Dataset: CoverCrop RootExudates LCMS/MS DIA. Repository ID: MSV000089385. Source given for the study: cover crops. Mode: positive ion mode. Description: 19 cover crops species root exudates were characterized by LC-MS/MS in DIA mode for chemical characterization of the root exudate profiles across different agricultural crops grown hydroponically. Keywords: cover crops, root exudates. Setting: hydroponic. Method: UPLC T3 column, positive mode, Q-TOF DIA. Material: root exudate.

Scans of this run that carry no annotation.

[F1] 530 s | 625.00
vs (above 60% of base peak) | 511.2514
m (5-25%) | 84.9602, 128.0621, 143.0857, 201.0463, 213.1275, 279.0938, 327.1573, 328.3004, 337.1150, 342.3161, 343.1315, 357.1668, 400.3581, 509.2358, 512.2548, 606.3292, 606.8307

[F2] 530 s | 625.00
vs (above 60% of base peak) | 511.2515
s (25-60%) | 327.1569
m (5-25%) | 84.9599, 128.0623, 143.0856, 201.0473, 213.1279, 279.0938, 328.1603, 328.3003, 330.3149, 337.1138, 343.1312, 357.1671, 400.3574, 509.2357, 512.2546, 606.3280

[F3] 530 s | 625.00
vs (above 60% of base peak) | 511.2516
s (25-60%) | 327.1573
m (5-25%) | 84.9596, 128.0626, 143.0857, 201.0476, 213.1277, 279.0934, 328.1607, 328.3002, 337.1155, 343.1317, 357.1666, 400.3577, 509.2367, 512.2550
w (below 5%) | 195.1168, 330.3154

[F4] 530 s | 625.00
vs (above 60% of base peak) | 511.2514
s (25-60%) | 327.1570
m (5-25%) | 84.9601, 128.0623, 143.0857, 195.1169, 201.0469, 213.1278, 279.0932, 328.1600, 328.3000, 342.3152, 343.1313, 400.3577, 509.2360, 512.2550
w (below 5%) | 185.1331, 330.3160

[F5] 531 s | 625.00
vs (above 60% of base peak) | 511.2517
s (25-60%) | 327.1571
m (5-25%) | 84.9601, 128.0620, 143.0857, 195.1174, 201.0466, 213.1277, 279.0939, 328.1605, 328.3011, 330.3160, 342.3149, 343.1316, 400.3580, 509.2372, 512.2553
w (below 5%) | 185.1325

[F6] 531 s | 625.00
vs (above 60% of base peak) | 511.2514
s (25-60%) | 327.1569
m (5-25%) | 84.9602, 128.0619, 143.0855, 201.0465, 213.1282, 279.0944, 316.3004, 319.2254, 328.1611, 328.2998, 330.3160, 342.3155, 387.2713, 509.2358, 512.2551
w (below 5%) | 195.1181

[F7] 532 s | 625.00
vs (above 60% of base peak) | 511.2521
s (25-60%) | 327.1581
m (5-25%) | 84.9601, 128.0624, 143.0861, 201.0477, 279.0943, 319.2254, 328.3008, 330.3164, 342.3168, 387.2719, 437.2166, 509.2373, 512.2560
w (below 5%) | 213.1276, 388.2760, 513.2587

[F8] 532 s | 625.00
vs (above 60% of base peak) | 511.2516
s (25-60%) | 327.1574
m (5-25%) | 84.9597, 128.0619, 143.0860, 201.0464, 279.0934, 328.3001, 330.3161, 342.3157, 387.2721, 437.2151, 509.2356, 512.2552
w (below 5%) | 319.2250, 328.1606, 388.2774, 513.2579

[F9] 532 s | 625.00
vs (above 60% of base peak) | 511.2519
s (25-60%) | 327.1573
m (5-25%) | 84.9602, 128.0623, 201.0470, 279.0943, 328.1606, 342.3158, 387.2719, 437.2155, 509.2361, 512.2556
w (below 5%) | 143.0852, 319.2252, 328.3015, 330.3163, 388.2753, 513.2589

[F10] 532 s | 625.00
vs (above 60% of base peak) | 511.2518
s (25-60%) | 327.1572, 512.2552
m (5-25%) | 84.9602, 128.0623, 143.0862, 201.0466, 279.0929, 328.1605, 333.1465, 387.2717, 437.2159, 509.2359
w (below 5%) | 328.3006, 330.3159, 342.3158, 438.2188, 513.2582

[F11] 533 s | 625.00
vs (above 60% of base peak) | 511.2511
s (25-60%) | 327.1569, 437.2148, 512.2549
m (5-25%) | 84.9598, 128.0626, 143.0852, 201.0468, 279.0941, 283.2635, 328.1604, 333.1469, 342.3163, 387.2713, 438.2188, 509.2360
w (below 5%) | 115.0546, 330.3158

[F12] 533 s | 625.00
vs (above 60% of base peak) | 327.1570, 511.2515
s (25-60%) | 283.2637, 437.2150
m (5-25%) | 84.9597, 115.0548, 128.0621, 143.0855, 201.0469, 279.0939, 284.2667, 328.1605, 333.1467, 387.2715, 402.3580, 438.2196, 509.2366, 512.2551

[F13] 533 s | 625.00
vs (above 60% of base peak) | 283.2637, 327.1572, 511.2519
s (25-60%) | 437.2151
m (5-25%) | 84.9598, 115.0545, 128.0623, 143.0857, 201.0471, 279.0936, 284.2670, 328.1603, 333.1472, 342.3161, 402.3585, 438.2199, 509.2365, 512.2552

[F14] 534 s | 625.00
vs (above 60% of base peak) | 283.2636
s (25-60%) | 327.1574, 511.2517
m (5-25%) | 128.0622, 199.1132, 284.2670, 328.1608, 333.1467, 402.3587, 437.2151, 512.2557
w (below 5%) | 115.0547, 143.0854, 165.0708, 279.0933, 342.3164, 403.3614, 438.2191

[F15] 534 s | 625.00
vs (above 60% of base peak) | 283.2633
s (25-60%) | 327.1571, 511.2515
m (5-25%) | 128.0620, 284.2666, 328.1605, 333.1469, 402.3582, 403.3620, 437.2151, 512.2548
w (below 5%) | 84.9599, 115.0547, 155.0853, 165.0708, 199.1122, 279.0941, 438.2188

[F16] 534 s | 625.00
vs (above 60% of base peak) | 283.2634
s (25-60%) | 327.1570, 511.2511
m (5-25%) | 128.0622, 199.1121, 284.2666, 328.1599, 402.3578, 403.3615, 437.2146, 512.2550
w (below 5%) | 84.9600, 155.0854, 165.0709, 201.0470, 279.0938, 333.1467, 342.3158

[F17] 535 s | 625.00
vs (above 60% of base peak) | 283.2633, 511.2514
s (25-60%) | 327.1572
m (5-25%) | 84.9599, 128.0624, 155.0857, 199.1119, 201.0466, 279.0937, 284.2670, 328.1605, 342.3153, 402.3580, 403.3608, 431.2977, 437.2148, 439.2284, 512.2553

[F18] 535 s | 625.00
vs (above 60% of base peak) | 283.2632, 511.2515
s (25-60%) | 327.1570
m (5-25%) | 84.9598, 128.0625, 199.1121, 201.0466, 279.0936, 284.2666, 319.2242, 328.1613, 330.3157, 342.3158, 402.3581, 431.2971, 437.2149, 439.2290, 512.2545

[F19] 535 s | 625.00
vs (above 60% of base peak) | 511.2511
s (25-60%) | 283.2631
m (5-25%) | 84.9599, 201.0466, 270.3157, 279.0934, 284.2667, 319.2239, 327.1569, 328.3008, 330.3162, 342.3160, 344.3309, 402.3578, 431.2980, 437.2142, 439.2299, 512.2545

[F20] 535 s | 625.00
vs (above 60% of base peak) | 511.2518
s (25-60%) | 431.2981, 512.2553
m (5-25%) | 84.9597, 201.0467, 270.3156, 279.0938, 283.2631, 319.2253, 327.0779, 327.1566, 330.3153, 342.3151, 344.3309, 432.3016, 437.2147, 439.2301, 597.2888

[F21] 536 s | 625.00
vs (above 60% of base peak) | 511.2518
s (25-60%) | 431.2982, 512.2557
m (5-25%) | 84.9598, 201.0468, 270.3167, 279.0939, 283.2638, 304.3001, 319.2243, 327.0785, 330.3155, 342.3152, 344.3311, 432.3022, 437.2148, 439.2303, 597.2894

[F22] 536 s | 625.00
vs (above 60% of base peak) | 511.2511
s (25-60%) | 431.2971
m (5-25%) | 84.9602, 201.0465, 270.3158, 279.0937, 283.2631, 304.2996, 319.2249, 327.0784, 328.2998, 330.3152, 342.3152, 344.3310, 437.2144, 439.2297, 512.2547, 597.2880

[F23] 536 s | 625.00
vs (above 60% of base peak) | 511.2516
m (5-25%) | 84.9599, 201.0474, 279.0934, 283.2637, 284.2379, 304.3004, 319.2244, 327.0789, 328.3006, 330.3155, 342.3161, 344.3315, 431.2977, 437.2144, 439.2303, 512.2548, 597.2899

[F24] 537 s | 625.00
vs (above 60% of base peak) | 511.2515
m (5-25%) | 84.9601, 128.0632, 201.0466, 279.0941, 283.2634, 284.2383, 319.2241, 327.0793, 328.3006, 330.3158, 342.3157, 344.3317, 431.2980, 437.2149, 439.2294, 512.2560, 597.2893

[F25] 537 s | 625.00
vs (above 60% of base peak) | 511.2511
s (25-60%) | 439.2300, 597.2885
m (5-25%) | 84.9602, 201.0464, 279.0941, 283.2644, 284.2373, 319.2254, 328.3004, 330.3152, 342.3153, 344.3312, 357.1496, 431.2984, 437.2148, 512.2548, 598.2914

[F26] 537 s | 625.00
vs (above 60% of base peak) | 439.2298, 511.2515
s (25-60%) | 597.2883
m (5-25%) | 84.9599, 201.0465, 210.0865, 279.0936, 284.2377, 319.2251, 330.3163, 342.3154, 344.3314, 357.1485, 437.2158, 440.2342, 475.3249, 512.2550, 598.2937

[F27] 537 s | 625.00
vs (above 60% of base peak) | 439.2305, 511.2514
s (25-60%) | 332.3317, 597.2877
m (5-25%) | 84.9599, 91.0545, 201.0467, 210.0867, 240.2691, 279.0940, 284.2373, 319.2245, 330.3155, 342.3152, 437.2150, 440.2343, 475.3240, 512.2557

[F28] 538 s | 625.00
vs (above 60% of base peak) | 332.3319, 439.2307
s (25-60%) | 240.2690, 511.2517
m (5-25%) | 84.9597, 91.0547, 201.0466, 210.0867, 279.0944, 284.2375, 333.3351, 342.3153, 437.2151, 440.2342, 475.3250, 512.2559, 532.4371, 597.2891

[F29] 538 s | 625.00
vs (above 60% of base peak) | 332.3318, 439.2306
s (25-60%) | 91.0546, 240.2693
m (5-25%) | 84.9602, 201.0469, 210.0865, 241.2725, 279.0943, 333.3350, 437.2159, 440.2343, 475.3242, 511.2524, 532.4360, 597.2882
w (below 5%) | 284.2381, 512.2557

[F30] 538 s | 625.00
vs (above 60% of base peak) | 332.3315, 439.2303
s (25-60%) | 91.0545, 240.2693
m (5-25%) | 241.2721, 327.1569, 333.3350, 440.2343, 475.3240, 511.2518, 532.4369, 597.2894
w (below 5%) | 210.0867, 233.1547, 279.0937, 284.3314, 437.2148, 441.2362
